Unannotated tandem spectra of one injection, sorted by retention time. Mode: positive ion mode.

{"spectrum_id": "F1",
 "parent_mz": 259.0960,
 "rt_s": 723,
 "ms2": [[108.9865,91],[112.0416,91],[144.0558,95],[188.0684,103],[193.8792,108],[199.1221,99],[202.8676,86],[205.0473,91],[207.8860,177],[213.0590,99],[217.0541,99],[217.8684,121],[228.8972,99],[229.0464,142],[243.0638,86],[253.9063,125],[254.9097,108],[259.0996,1000]]}

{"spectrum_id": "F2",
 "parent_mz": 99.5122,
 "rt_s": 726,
 "ms2": [[88.0031,476],[89.0003,95],[97.0097,1000]]}

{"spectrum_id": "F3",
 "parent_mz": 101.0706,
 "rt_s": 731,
 "ms2": [[94.9418,70],[98.0056,178],[101.0690,1000]]}

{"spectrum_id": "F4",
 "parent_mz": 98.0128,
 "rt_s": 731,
 "ms2": [[74.9359,444],[81.0665,555],[88.0036,1000]]}

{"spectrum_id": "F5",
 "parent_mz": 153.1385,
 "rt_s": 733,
 "ms2": [[83.0547,91],[110.0692,123],[111.0693,114],[112.0836,55],[126.0562,82],[133.9344,100],[135.0524,91],[153.1365,1000]]}

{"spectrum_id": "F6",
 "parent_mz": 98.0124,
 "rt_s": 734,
 "ms2": [[88.0024,1000],[98.0149,434]]}

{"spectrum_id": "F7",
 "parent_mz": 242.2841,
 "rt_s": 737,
 "ms2": [[131.0475,94],[137.0907,108],[148.0869,98],[159.0522,91],[162.1019,94],[176.0812,84],[181.0790,66],[184.2096,84],[186.0733,66],[187.1040,66],[189.0569,98],[202.0547,49],[224.9628,66],[226.0627,91],[228.8924,77],[235.8812,136],[238.9170,77],[242.2809,1000]]}

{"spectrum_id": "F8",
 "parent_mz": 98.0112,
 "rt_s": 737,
 "ms2": [[87.9657,245],[88.0055,1000]]}

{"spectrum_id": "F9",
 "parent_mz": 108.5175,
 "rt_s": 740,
 "ms2": [[98.0121,661],[106.0176,1000]]}

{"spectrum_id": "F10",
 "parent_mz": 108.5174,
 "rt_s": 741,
 "ms2": [[97.0087,416],[98.9489,169],[108.5165,1000]]}

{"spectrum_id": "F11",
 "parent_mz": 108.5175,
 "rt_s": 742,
 "ms2": [[83.0580,667],[90.9024,867],[98.0109,1000],[107.0144,967]]}

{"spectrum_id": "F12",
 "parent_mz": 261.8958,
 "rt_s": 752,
 "ms2": [[95.0600,380],[116.9730,1000],[178.0755,620],[206.0545,480],[210.8809,460],[214.0568,380],[217.1591,500],[228.9031,720],[230.0573,680],[235.8949,440],[237.8663,460],[238.8831,340],[243.8740,340],[251.9096,860],[252.9106,380],[260.1074,780],[260.1476,300],[261.8921,500]]}

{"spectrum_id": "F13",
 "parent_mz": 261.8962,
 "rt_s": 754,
 "ms2": [[117.9614,395],[124.0904,558],[147.0807,442],[184.8853,512],[185.9739,605],[193.8691,558],[202.0079,698],[210.8875,674],[217.1054,512],[220.0953,512],[233.9074,372],[237.8919,512],[248.9033,395],[251.9070,977],[253.9090,581],[256.8804,442],[257.8923,442],[260.0958,1000]]}

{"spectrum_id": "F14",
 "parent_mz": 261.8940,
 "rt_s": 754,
 "ms2": [[117.9495,583],[123.0755,467],[124.0772,333],[184.8915,400],[216.0965,350],[220.0918,433],[221.1065,383],[221.8956,383],[222.0659,317],[230.8605,567],[233.9198,1000],[235.8986,367],[240.9318,433],[251.9071,917],[255.9160,650],[256.8553,367],[260.0977,700],[260.1626,350]]}

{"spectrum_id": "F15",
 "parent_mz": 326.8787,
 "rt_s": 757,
 "ms2": [[90.9782,272],[107.9658,142],[158.9661,151],[192.8728,146],[194.0803,130],[210.8876,117],[233.9055,255],[240.8856,121],[243.8851,301],[258.8839,155],[261.8959,1000],[262.9023,184],[263.8856,414],[264.8840,125],[267.2369,213],[272.1172,167],[279.9071,314],[304.9261,117]]}

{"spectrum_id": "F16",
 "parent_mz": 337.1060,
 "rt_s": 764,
 "ms2": [[90.9758,139],[128.1041,92],[132.9900,67],[162.8955,122],[175.1060,134],[200.1002,134],[201.0517,71],[208.9199,67],[256.9054,84],[262.1433,92],[268.9800,151],[295.1279,63],[300.8051,50],[321.3186,84],[329.8718,97],[337.1032,1000]]}

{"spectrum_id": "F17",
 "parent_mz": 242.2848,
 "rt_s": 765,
 "ms2": [[113.1360,60],[128.9502,50],[134.9816,39],[161.9613,55],[162.1026,42],[162.9044,65],[177.9611,50],[184.8923,42],[186.8872,44],[189.0564,125],[198.2184,50],[199.2314,112],[226.1228,47],[242.2879,1000]]}

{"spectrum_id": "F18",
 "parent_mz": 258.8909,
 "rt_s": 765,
 "ms2": [[90.9750,1000],[123.9404,379],[130.0595,333],[139.0789,379],[173.0742,379],[175.1265,561],[177.1041,364],[178.0624,394],[189.0573,485],[204.8612,303],[206.0453,394],[215.8740,500],[216.8837,379],[223.9012,333],[227.0697,364],[229.8990,394],[233.8990,773],[257.1003,333]]}

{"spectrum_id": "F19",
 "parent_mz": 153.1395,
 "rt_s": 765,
 "ms2": [[94.0639,36],[98.0605,45],[116.9725,38],[124.0868,34],[125.0841,54],[126.0661,67],[133.9297,70],[135.0674,49],[135.0913,97],[153.1407,1000]]}

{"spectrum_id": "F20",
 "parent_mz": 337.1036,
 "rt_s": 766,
 "ms2": [[107.9657,53],[128.0957,85],[136.0982,56],[142.9974,41],[151.1521,43],[162.9054,63],[167.9242,70],[202.0462,118],[221.0769,53],[235.9510,43],[238.1205,41],[319.0052,94],[320.2974,48],[321.2238,65],[335.1181,43],[335.2526,92],[335.3038,53],[337.1042,1000]]}

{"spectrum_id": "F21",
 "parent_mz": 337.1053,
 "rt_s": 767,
 "ms2": [[82.9436,39],[83.0832,73],[131.0000,53],[149.1309,78],[184.8788,67],[190.9002,56],[197.1067,56],[223.1313,56],[226.9544,39],[231.8787,67],[236.8740,53],[252.8737,53],[255.1682,56],[291.8581,45],[294.0842,42],[335.0787,64],[335.2129,59],[337.1057,1000]]}

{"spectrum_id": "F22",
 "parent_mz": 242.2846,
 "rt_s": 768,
 "ms2": [[90.9776,160],[116.9706,97],[143.9715,201],[155.0872,119],[158.9629,93],[179.9805,86],[184.0860,74],[184.8869,152],[189.0575,59],[199.1005,93],[201.8927,74],[222.0528,89],[223.2062,112],[227.1150,63],[233.9050,67],[235.8851,71],[242.2864,1000]]}

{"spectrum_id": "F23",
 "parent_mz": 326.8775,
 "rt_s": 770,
 "ms2": [[90.9755,276],[158.9427,180],[158.9643,250],[190.9059,154],[210.8853,346],[215.8910,180],[228.8931,259],[233.9054,303],[238.8769,189],[243.8841,175],[253.8969,189],[256.8883,154],[261.8933,829],[262.8956,312],[263.8917,250],[279.9055,1000],[280.9123,158],[325.3366,228]]}

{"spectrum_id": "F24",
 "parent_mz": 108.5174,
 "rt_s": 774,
 "ms2": [[74.8913,1000],[98.0111,366],[106.0085,805]]}

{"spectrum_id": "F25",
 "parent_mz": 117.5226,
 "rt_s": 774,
 "ms2": [[75.9354,700],[92.9091,700],[115.9636,1000]]}

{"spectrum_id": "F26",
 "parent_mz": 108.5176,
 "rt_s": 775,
 "ms2": [[97.9430,1000],[106.0129,1000]]}

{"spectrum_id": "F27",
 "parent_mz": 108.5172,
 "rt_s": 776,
 "ms2": [[96.0071,463],[106.3306,313],[108.5185,1000]]}

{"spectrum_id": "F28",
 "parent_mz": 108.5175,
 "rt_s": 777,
 "ms2": [[97.0129,1000],[97.9490,767],[98.0094,667]]}

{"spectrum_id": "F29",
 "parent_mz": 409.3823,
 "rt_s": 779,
 "ms2": [[90.9761,357],[95.0844,714],[121.0990,286],[123.1177,452],[137.1349,1000],[173.1158,274],[182.8689,345],[203.1697,298],[205.0056,226],[232.2103,250],[253.0564,322],[262.0615,238],[295.9990,500],[321.2374,226],[344.2123,250],[368.9902,286],[387.2649,405],[407.8022,250]]}

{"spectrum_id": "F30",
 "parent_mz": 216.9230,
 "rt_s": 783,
 "ms2": [[80.9474,1000],[90.9751,354],[112.9527,317],[122.0810,190],[123.0852,418],[135.9276,266],[137.1063,203],[151.9447,405],[170.9613,240],[172.0963,317],[174.9565,177],[176.0752,253],[176.9565,317],[177.9466,253],[200.0814,291],[200.1392,405],[201.1198,342],[215.1248,203]]}

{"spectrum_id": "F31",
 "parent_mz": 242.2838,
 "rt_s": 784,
 "ms2": [[81.0691,333],[115.9643,270],[116.9712,206],[133.9679,365],[147.0817,492],[160.8994,175],[162.8938,302],[167.9875,349],[178.9625,270],[182.1499,238],[188.0738,302],[189.0521,1000],[201.0583,238],[203.0665,222],[210.8870,333],[225.1144,302],[228.8939,492],[231.9066,286]]}

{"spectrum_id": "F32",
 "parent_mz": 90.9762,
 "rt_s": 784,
 "ms2": [[88.5050,1000],[89.0007,909]]}

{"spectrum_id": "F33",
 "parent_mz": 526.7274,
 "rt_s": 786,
 "ms2": [[90.9761,298],[162.9042,115],[180.8752,115],[185.0239,161],[188.9051,161],[190.9024,1000],[193.1181,115],[202.9242,110],[206.9154,133],[208.9127,193],[210.9218,156],[226.9459,106],[284.8132,147],[288.9670,211],[306.8935,110],[477.9885,119],[523.6025,275],[524.7332,124]]}

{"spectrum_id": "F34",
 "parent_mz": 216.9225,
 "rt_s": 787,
 "ms2": [[80.9475,1000],[83.0860,270],[133.9310,381],[151.9383,302],[153.9373,666],[160.0395,270],[169.9497,508],[170.0830,222],[175.0892,413],[191.1270,540],[192.9649,508],[194.9645,428],[200.0466,349]]}

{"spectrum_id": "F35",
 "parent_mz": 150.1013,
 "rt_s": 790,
 "ms2": [[82.9447,193],[109.0782,197],[110.0719,133],[111.0982,140],[122.0705,73],[123.0914,193],[124.0889,110],[133.0800,60],[134.0708,100],[147.9731,60],[150.1008,1000]]}

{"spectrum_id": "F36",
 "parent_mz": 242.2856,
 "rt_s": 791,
 "ms2": [[90.9776,96],[106.9469,50],[158.0833,72],[160.0806,61],[161.9691,41],[172.9807,61],[174.0260,47],[175.9625,66],[197.9962,138],[199.2254,107],[201.1456,47],[227.0835,85],[230.8718,36],[240.2357,50],[242.2872,1000]]}

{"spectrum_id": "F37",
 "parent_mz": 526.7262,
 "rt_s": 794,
 "ms2": [[133.9869,132],[146.9006,114],[152.9464,160],[162.9069,119],[190.9033,1000],[191.9039,132],[192.8850,110],[208.9147,557],[209.9160,123],[226.9527,119],[244.0639,119],[286.9070,151],[320.8748,119],[322.9657,128],[359.8098,160],[507.4319,128],[524.0090,146],[524.8367,119]]}

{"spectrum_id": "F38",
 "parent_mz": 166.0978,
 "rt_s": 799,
 "ms2": [[80.9380,61],[83.0588,175],[107.0588,65],[107.9583,79],[123.0752,51],[123.0957,135],[124.0901,273],[125.0784,145],[137.0967,58],[148.0840,61],[166.1004,1000]]}

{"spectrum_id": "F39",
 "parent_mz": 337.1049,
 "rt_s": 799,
 "ms2": [[82.9465,103],[107.9671,64],[133.0037,49],[175.1506,82],[181.1769,54],[183.0629,92],[184.8899,174],[190.8996,231],[216.9127,51],[240.8655,87],[252.8752,54],[275.1594,54],[306.2535,56],[312.2089,62],[318.0559,54],[318.8154,59],[335.1426,51],[337.1039,1000]]}

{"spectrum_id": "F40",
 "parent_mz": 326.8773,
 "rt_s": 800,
 "ms2": [[90.9768,1000],[157.0565,120],[158.9660,514],[160.9790,108],[184.8746,104],[228.8668,127],[233.8981,112],[234.8993,112],[238.8819,189],[252.9204,124],[256.8897,135],[256.9622,139],[260.9007,108],[261.8939,618],[263.9021,243],[279.9064,293],[284.9137,313],[300.8464,139]]}

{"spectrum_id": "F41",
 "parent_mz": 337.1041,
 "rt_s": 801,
 "ms2": [[97.1024,47],[118.8723,88],[135.0029,50],[160.9717,76],[161.1289,50],[173.1071,136],[185.8911,47],[190.9007,66],[272.8783,63],[291.8344,73],[295.2082,57],[296.3336,88],[303.0777,57],[315.8912,54],[332.8879,54],[335.0246,47],[335.2194,76],[337.1056,1000]]}

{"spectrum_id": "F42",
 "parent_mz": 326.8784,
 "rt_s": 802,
 "ms2": [[90.9769,1000],[115.9610,119],[158.9639,665],[192.8750,259],[212.0495,119],[236.8909,136],[253.1344,140],[257.1375,144],[258.8803,165],[261.8912,458],[263.8921,148],[265.0956,123],[271.1065,250],[279.9083,275],[281.9017,131],[286.9200,229],[297.0996,131],[325.3253,309]]}

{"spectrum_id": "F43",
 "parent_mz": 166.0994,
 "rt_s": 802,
 "ms2": [[84.0465,43],[107.9677,51],[110.0695,34],[121.0490,37],[124.0861,188],[125.0712,52],[125.0863,104],[125.1062,30],[126.0770,25],[126.1270,39],[148.0832,42],[166.0992,1000]]}

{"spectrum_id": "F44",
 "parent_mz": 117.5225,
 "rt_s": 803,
 "ms2": [[85.0391,1000],[93.9574,692],[98.9616,769]]}

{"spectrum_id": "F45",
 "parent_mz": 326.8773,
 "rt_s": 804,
 "ms2": [[90.9765,1000],[117.9777,71],[158.9647,365],[176.9765,69],[188.9002,66],[210.8815,122],[225.8696,63],[238.8826,102],[240.1931,71],[241.0468,63],[246.9041,117],[261.8957,203],[262.9018,74],[263.8904,132],[279.9106,198],[280.9061,122],[281.8996,104],[284.9097,102]]}

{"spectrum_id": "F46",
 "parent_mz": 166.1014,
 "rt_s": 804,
 "ms2": [[80.9477,62],[84.9439,80],[98.0688,74],[121.9693,49],[124.0362,59],[124.0717,228],[124.0881,827],[124.1657,40],[125.0842,145],[148.0881,127],[150.1012,99],[166.1025,1000]]}

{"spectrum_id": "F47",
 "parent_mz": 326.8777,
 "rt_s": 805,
 "ms2": [[80.9463,102],[90.9774,1000],[158.9617,796],[190.8997,102],[228.8948,138],[230.8972,153],[240.1100,102],[261.8885,294],[262.9066,175],[263.8882,229],[269.0353,102],[279.9033,385],[280.9005,131],[281.9045,164],[284.9225,142],[302.9279,182],[325.1211,109],[325.3269,153]]}

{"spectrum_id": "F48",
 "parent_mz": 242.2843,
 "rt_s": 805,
 "ms2": [[82.9550,595],[85.0957,452],[90.9753,1000],[125.0335,452],[131.0476,619],[158.9603,500],[169.1972,643],[189.0542,714],[190.9702,452],[197.9816,500],[200.1156,643],[201.0949,524],[212.1258,619],[227.0761,619],[228.8981,1000],[229.1001,786]]}

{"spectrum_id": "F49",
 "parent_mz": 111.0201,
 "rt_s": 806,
 "ms2": [[88.0043,247],[97.0094,825],[97.1051,78],[98.0103,71],[100.0110,176],[106.0139,1000],[107.0135,51],[111.0193,139]]}

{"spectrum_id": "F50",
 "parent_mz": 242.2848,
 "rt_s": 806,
 "ms2": [[90.9749,328],[107.9671,358],[173.0602,113],[184.8906,93],[189.0602,88],[196.9697,78],[198.2186,113],[199.2122,103],[235.9169,98],[242.2811,1000]]}

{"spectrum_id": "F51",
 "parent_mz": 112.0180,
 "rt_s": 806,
 "ms2": [[85.0377,41],[88.0054,439],[89.0026,111],[92.0627,92],[96.9742,111],[97.0078,612],[97.1092,78],[98.0094,244],[100.0132,85],[101.0119,251],[102.9548,92],[106.0155,1000],[107.0152,299],[108.0089,96],[109.0165,247],[110.0131,203],[112.0195,100]]}

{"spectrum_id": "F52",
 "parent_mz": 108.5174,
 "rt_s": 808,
 "ms2": [[99.5130,387],[108.5159,1000]]}

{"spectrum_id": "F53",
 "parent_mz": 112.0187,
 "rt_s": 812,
 "ms2": [[84.0640,76],[88.0038,197],[89.0023,456],[96.9880,79],[97.0093,1000],[98.0074,380],[100.0124,268],[102.9580,169],[106.0164,541],[107.0131,350],[109.0198,604],[109.9948,52],[110.0143,148],[112.0193,120]]}

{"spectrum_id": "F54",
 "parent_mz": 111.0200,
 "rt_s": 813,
 "ms2": [[88.0040,224],[89.0028,184],[94.9413,68],[97.0092,772],[98.0090,184],[100.0116,412],[101.0120,112],[104.8679,48],[106.0135,1000],[107.0073,220],[108.0833,92],[109.0193,216],[111.0187,320]]}

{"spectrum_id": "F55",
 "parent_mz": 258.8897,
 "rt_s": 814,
 "ms2": [[90.9765,1000],[101.0697,73],[110.0714,73],[122.9802,97],[137.0775,73],[148.0541,105],[158.0695,117],[171.7874,85],[184.1190,93],[190.8989,117],[201.1286,130],[219.0698,85],[228.8954,77],[229.0467,154],[234.9009,77],[235.8954,81],[257.1397,89],[257.1791,85]]}

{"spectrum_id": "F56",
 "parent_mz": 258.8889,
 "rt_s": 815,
 "ms2": [[90.9760,1000],[115.9521,119],[123.9452,119],[130.0688,85],[149.1088,73],[186.0925,108],[187.1293,77],[198.0817,108],[200.1182,96],[216.0410,88],[216.9305,112],[229.1424,92],[230.0498,88],[231.1040,77],[240.1125,96],[254.8797,123],[257.1432,115],[257.1652,88]]}

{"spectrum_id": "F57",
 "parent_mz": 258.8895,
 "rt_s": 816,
 "ms2": [[90.9750,1000],[147.0925,121],[188.1119,91],[203.1030,84],[215.1089,94],[216.0714,67],[216.9633,108],[217.0565,54],[229.0494,121],[230.0575,162],[232.9927,57],[241.1342,57],[243.0636,81],[257.1428,189],[257.1669,88]]}

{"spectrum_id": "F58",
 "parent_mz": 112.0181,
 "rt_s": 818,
 "ms2": [[82.0517,72],[88.0036,190],[88.9986,132],[97.0098,1000],[98.0080,394],[99.8908,78],[100.0141,273],[101.0081,256],[101.9482,49],[105.9725,49],[106.0154,701],[107.0122,152],[108.0100,164],[109.0181,417],[110.0161,193],[110.1350,75]]}

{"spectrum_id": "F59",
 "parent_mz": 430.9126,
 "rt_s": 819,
 "ms2": [[80.9469,170],[90.9755,518],[96.9172,85],[158.9725,293],[190.8955,96],[192.9676,93],[205.0672,131],[224.0516,100],[226.9502,1000],[230.1532,85],[252.8776,93],[276.8163,96],[301.8823,104],[324.9641,100],[362.9298,170],[400.7937,112],[401.2813,89],[429.2770,127]]}

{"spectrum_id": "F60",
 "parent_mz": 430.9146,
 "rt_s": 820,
 "ms2": [[90.9540,74],[90.9743,188],[101.0664,55],[175.0880,67],[206.8942,100],[226.9528,1000],[261.1416,64],[271.9387,79],[326.8743,60],[344.7605,67],[362.9149,112],[401.2808,86],[408.2750,69],[428.2275,64],[428.2979,86],[428.7307,119],[429.1945,79],[429.3180,126]]}

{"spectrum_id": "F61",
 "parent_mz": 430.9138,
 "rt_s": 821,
 "ms2": [[80.9489,100],[90.9768,766],[123.9425,100],[158.9633,356],[161.0159,84],[168.9841,115],[184.1651,80],[190.8965,211],[221.9035,96],[226.9123,96],[226.9518,1000],[342.0422,123],[355.1343,103],[362.9250,238],[366.9539,88],[429.1638,169],[429.2846,153],[429.3316,77]]}

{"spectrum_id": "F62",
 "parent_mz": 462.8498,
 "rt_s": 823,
 "ms2": [[90.9747,459],[158.9643,646],[162.9061,100],[184.8843,182],[186.8875,164],[226.1049,100],[226.9519,1000],[228.9621,100],[232.8894,159],[235.0022,118],[235.8541,136],[240.9033,132],[262.8719,100],[268.9566,100],[312.0172,100],[326.8722,241],[388.1772,114],[400.8076,114]]}

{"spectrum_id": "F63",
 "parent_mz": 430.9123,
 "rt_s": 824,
 "ms2": [[83.0237,73],[90.9751,369],[158.9636,338],[202.8977,108],[204.0219,85],[217.9129,138],[226.9517,1000],[260.1033,77],[266.0476,119],[280.8708,100],[308.8765,85],[311.1710,77],[314.9592,77],[346.7701,92],[358.1014,81],[362.9251,104],[428.2127,85],[429.2836,208]]}

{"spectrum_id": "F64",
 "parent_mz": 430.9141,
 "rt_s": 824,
 "ms2": [[90.9731,116],[158.9661,474],[202.9047,72],[208.9977,72],[226.9532,1000],[227.9560,130],[267.8779,81],[295.0947,136],[297.0079,72],[304.9863,78],[362.9144,81],[369.0114,90],[371.0878,69],[381.2143,78],[386.8002,81],[428.2261,301],[428.3358,107],[429.3144,92]]}

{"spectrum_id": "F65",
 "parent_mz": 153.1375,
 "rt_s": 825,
 "ms2": [[95.0549,66],[110.0723,54],[111.0654,99],[111.0920,66],[112.0890,75],[121.0626,75],[124.0891,54],[125.0839,102],[134.0885,54],[136.0414,84],[136.1098,51],[146.0927,69],[153.1402,1000]]}

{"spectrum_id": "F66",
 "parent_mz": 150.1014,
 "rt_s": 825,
 "ms2": [[80.9474,295],[82.9422,85],[108.9020,54],[109.9335,61],[110.0865,88],[122.0706,68],[123.0782,85],[127.0514,68],[136.0976,88],[150.1004,1000]]}

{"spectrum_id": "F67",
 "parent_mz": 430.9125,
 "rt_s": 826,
 "ms2": [[90.9759,222],[107.9658,57],[158.9651,266],[166.0954,70],[210.9122,49],[216.9157,114],[226.9529,1000],[230.9872,49],[294.9392,72],[295.0124,57],[296.8603,51],[296.8779,59],[298.8749,59],[391.2640,53],[415.4363,55],[428.2246,59],[428.3141,53],[428.7287,143]]}

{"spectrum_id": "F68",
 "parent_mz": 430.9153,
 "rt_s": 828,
 "ms2": [[90.9767,603],[158.9629,378],[176.0808,94],[196.8935,65],[226.9524,1000],[227.9630,68],[234.9045,75],[274.8697,81],[294.9352,166],[326.9968,81],[360.9618,85],[372.7717,72],[385.8633,68],[401.2662,91],[428.2991,75],[428.7362,85],[429.2478,85],[429.2819,140]]}

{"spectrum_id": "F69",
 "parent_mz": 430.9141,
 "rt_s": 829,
 "ms2": [[80.9457,101],[90.9762,621],[158.9633,722],[159.9679,111],[182.9010,96],[184.8885,106],[190.9091,131],[191.9309,126],[208.9176,136],[216.9259,106],[226.9472,1000],[227.9519,116],[262.8685,141],[263.1626,96],[311.3002,157],[387.0677,167],[429.2395,106],[429.2795,121]]}

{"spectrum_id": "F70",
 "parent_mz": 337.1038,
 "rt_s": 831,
 "ms2": [[107.9649,143],[132.9841,133],[138.9066,89],[142.9421,182],[193.9791,64],[197.0455,108],[221.1900,89],[222.9271,79],[226.9457,74],[252.8766,94],[268.9930,113],[269.0405,54],[269.0882,108],[280.0926,113],[281.0984,94],[293.9963,108],[320.1100,113],[337.1073,1000]]}

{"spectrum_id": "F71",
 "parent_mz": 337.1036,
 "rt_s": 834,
 "ms2": [[80.9494,76],[90.9739,63],[116.0477,98],[132.9877,114],[155.1752,66],[184.8848,79],[190.8961,76],[202.9010,63],[219.0233,66],[266.9075,60],[270.9805,50],[272.2216,110],[287.9773,57],[296.3342,76],[298.9698,38],[335.2267,101],[335.2568,95],[337.1026,1000]]}

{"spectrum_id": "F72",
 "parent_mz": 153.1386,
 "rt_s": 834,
 "ms2": [[110.0728,67],[111.0942,121],[112.0909,64],[113.0705,49],[113.0977,59],[125.0786,54],[153.1364,1000]]}

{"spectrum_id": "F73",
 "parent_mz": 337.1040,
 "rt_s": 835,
 "ms2": [[82.9284,112],[90.9758,104],[122.0724,133],[123.1158,100],[135.0107,79],[155.0331,92],[158.9620,233],[184.8878,175],[185.8885,104],[198.1151,125],[209.1053,79],[216.1605,79],[226.9542,108],[254.0826,133],[286.9843,125],[310.9142,108],[335.2482,125],[337.1068,1000]]}

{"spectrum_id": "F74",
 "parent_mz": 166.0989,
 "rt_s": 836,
 "ms2": [[80.9472,54],[82.9474,40],[84.0433,62],[96.0591,78],[109.0724,83],[112.0707,43],[123.0808,56],[123.0980,75],[124.0881,796],[125.0844,296],[148.0825,245],[166.1000,1000]]}

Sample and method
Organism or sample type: Citrus sinensis
Instrument: maXis 4G
Preparation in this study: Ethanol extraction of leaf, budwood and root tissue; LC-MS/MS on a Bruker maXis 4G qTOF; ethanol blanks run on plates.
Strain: Parson Brown scion
Material: Leaf
Genotype: rootstock Sour Orange
Setting: orchard grove
Extract: ethanol
Disease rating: 1
Health: Survivor
Data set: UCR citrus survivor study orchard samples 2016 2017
